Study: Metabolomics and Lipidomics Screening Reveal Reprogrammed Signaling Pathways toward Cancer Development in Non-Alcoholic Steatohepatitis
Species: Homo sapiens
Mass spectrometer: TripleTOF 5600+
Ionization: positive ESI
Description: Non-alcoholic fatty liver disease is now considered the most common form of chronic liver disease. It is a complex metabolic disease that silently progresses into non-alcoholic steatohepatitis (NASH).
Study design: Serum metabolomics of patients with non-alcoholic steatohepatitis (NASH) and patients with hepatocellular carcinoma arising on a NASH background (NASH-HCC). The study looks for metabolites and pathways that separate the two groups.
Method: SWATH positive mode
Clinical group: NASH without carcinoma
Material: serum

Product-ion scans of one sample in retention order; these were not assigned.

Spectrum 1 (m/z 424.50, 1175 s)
185.114[421],387.321[356],393.315[534],401.292[401],403.318[864]
405.236[347],405.334[503],406.271[999],407.276[410],409.294[483]
411.322[513],413.335[339],419.316[449],421.326[937]

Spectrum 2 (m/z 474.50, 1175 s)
341.016[574],341.302[999],403.318[451],411.319[434],421.327[496]
429.332[632],445.121[480],445.331[555],447.344[696],448.352[374]
461.321[677],463.334[788],464.317[692],465.351[822]

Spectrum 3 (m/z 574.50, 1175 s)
104.108[135],279.234[49],503.256[342],504.261[113],505.258[57]
524.369[66],525.379[29],559.474[68],560.478[35],561.491[47]
562.327[999],563.331[504],564.331[294],565.336[93]

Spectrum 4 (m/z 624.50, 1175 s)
184.072[279],355.068[448],546.351[485],562.327[999],563.328[364]
610.182[810],611.183[375],612.181[371],615.440[580],616.433[256]
617.439[495],618.432[312],619.487[691],620.467[315]

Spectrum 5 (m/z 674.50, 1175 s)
184.074[250],429.087[331],546.355[293],562.323[759],653.430[486]
654.452[274],655.379[999],656.379[348],656.483[655],657.394[420]
661.440[622],662.447[302],663.476[221],670.465[265]

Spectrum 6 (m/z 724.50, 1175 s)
133.084[67],184.072[363],562.322[278],563.338[65],700.419[100]
701.401[130],703.576[102],704.577[76],705.477[121],706.476[96]
708.455[77],713.493[50],722.503[999],724.510[96]

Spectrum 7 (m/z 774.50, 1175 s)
184.074[460],185.077[52],562.324[70],737.448[51],756.551[55]
757.549[38],758.572[999],759.574[518],760.582[383],761.587[166]
762.585[32],766.534[126],767.535[69],768.553[41]

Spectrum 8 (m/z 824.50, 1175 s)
184.074[503],562.327[316],804.541[350],805.554[203],806.570[599]
807.570[295],808.582[640],809.585[183],810.599[602],811.598[457]
812.633[162],820.526[999],821.528[567],822.528[275]

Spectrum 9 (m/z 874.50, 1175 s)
524.373[132],546.352[490],562.324[999],563.327[395],564.335[171]
796.525[132],850.566[228],851.593[236],854.586[374],855.568[255]
863.488[127],865.589[133],867.551[170],871.477[142]

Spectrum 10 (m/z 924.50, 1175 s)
503.266[114],546.355[602],547.359[216],562.328[999],563.327[338]
564.329[209],627.524[89],902.620[92],910.563[77],912.609[82]
918.024[133],920.009[72],921.999[72],922.508[86]

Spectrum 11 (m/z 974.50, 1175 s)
503.253[120],524.366[219],525.379[62],546.351[676],547.358[110]
562.330[999],563.328[318],564.320[145],565.334[56],958.195[71]
958.640[64],963.561[62],968.555[51],970.687[54]

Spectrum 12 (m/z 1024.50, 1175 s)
503.252[60],524.374[160],525.366[42],546.355[636],547.355[210]
548.355[43],562.328[999],563.331[310],564.323[113],1001.649[42]
1002.653[52],1006.671[45],1009.731[40],1017.617[48]

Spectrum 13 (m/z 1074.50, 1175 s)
503.254[77],524.385[57],546.355[379],547.356[107],562.330[999]
563.334[397],564.325[163],1050.731[136],1052.749[68],1053.709[70]
1055.752[66],1068.637[69],1069.722[146],1070.716[100]

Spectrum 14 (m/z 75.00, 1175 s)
50.019[31],51.023[29],53.003[121],53.039[38],55.055[60]
58.067[42],58.872[57],59.050[999],60.052[74],60.081[34]
61.034[90],69.045[117],70.067[71],72.081[47]

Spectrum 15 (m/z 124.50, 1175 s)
58.065[593],59.049[559],59.073[212],65.038[586],72.079[217]
73.065[107],77.037[138],93.034[104],107.072[116],114.094[124]
118.086[999],121.028[501],122.027[137],122.093[119]

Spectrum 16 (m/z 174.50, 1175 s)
77.037[191],93.067[167],107.049[238],121.027[248],135.043[327]
135.103[182],149.022[869],152.138[159],158.095[139],158.154[999]
162.113[210],163.037[205],163.121[216],170.095[195]

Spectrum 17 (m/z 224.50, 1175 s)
121.030[80],135.116[111],145.097[93],149.023[999],150.026[107]
155.071[116],159.064[210],173.082[102],177.058[151],195.137[104]
205.157[377],214.259[142],217.109[105],220.183[133]

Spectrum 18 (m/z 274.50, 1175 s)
57.070[36],60.081[36],74.096[37],121.029[36],149.023[999]
150.026[195],205.088[51]

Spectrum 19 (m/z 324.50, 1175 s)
107.051[256],147.082[80],149.060[450],181.087[999],182.092[125]
237.150[512],295.230[108],300.356[241],301.143[177],304.303[142]
305.272[97],310.239[233],311.240[80],317.117[239]

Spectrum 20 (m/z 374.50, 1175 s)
106.086[303],149.023[581],307.259[339],319.260[457],329.248[276]
331.262[869],347.254[274],349.275[902],350.297[356],351.303[256]
353.269[294],365.267[296],368.315[999],369.317[356]

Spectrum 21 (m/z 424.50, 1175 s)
387.325[641],391.328[400],393.314[421],401.285[824],403.323[729]
405.245[400],405.317[420],406.268[834],407.274[588],408.282[388]
409.290[430],415.317[545],421.328[999],422.329[416]

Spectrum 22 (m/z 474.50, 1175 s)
341.020[623],341.303[712],411.327[441],421.326[677],429.335[730]
445.118[522],445.329[667],447.342[999],452.369[478],459.315[583]
461.321[809],463.338[941],464.316[624],465.351[857]

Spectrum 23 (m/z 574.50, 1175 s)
104.108[116],279.233[36],503.256[338],504.257[116],505.259[53]
524.370[69],559.472[80],560.477[49],561.486[61],562.328[999]
563.332[522],564.331[279],565.336[91],567.334[27]

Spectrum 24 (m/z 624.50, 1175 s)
184.074[334],355.071[559],546.348[463],562.328[999],563.335[385]
610.183[727],611.185[366],611.360[386],612.181[395],615.430[493]
617.450[553],618.465[349],619.490[837],620.492[410]

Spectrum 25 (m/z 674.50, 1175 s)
184.073[206],429.089[202],546.347[201],562.322[548],563.326[273]
654.446[316],655.374[999],656.386[342],656.480[567],657.415[407]
657.492[217],661.444[640],663.436[251],666.477[200]

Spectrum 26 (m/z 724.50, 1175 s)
133.083[63],184.070[396],546.348[55],562.322[299],563.327[137]
700.403[72],701.394[144],703.568[154],705.467[162],706.472[68]
706.561[81],708.500[99],721.466[75],722.499[999]

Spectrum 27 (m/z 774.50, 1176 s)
184.075[464],185.079[58],562.332[65],737.454[65],756.553[54]
757.551[32],758.571[999],759.576[515],760.584[381],761.588[170]
762.597[55],766.532[127],767.538[58],770.555[43]

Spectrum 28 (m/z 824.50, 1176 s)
184.075[628],562.327[557],804.540[299],806.572[756],807.574[466]
808.580[867],809.583[253],810.583[718],811.583[421],811.650[208]
812.608[364],820.529[999],821.523[554],822.532[289]

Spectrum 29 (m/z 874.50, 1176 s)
546.354[384],562.322[999],563.326[261],627.518[165],796.526[175]
821.523[135],850.538[133],854.581[475],855.557[433],856.550[240]
857.563[145],858.570[240],862.515[199],870.549[269]

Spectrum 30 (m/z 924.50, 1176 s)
503.247[65],546.347[614],547.352[210],562.326[999],563.331[234]
564.325[139],565.318[72],627.532[84],628.522[65],796.525[71]
902.032[62],909.215[69],917.413[74],922.020[79]
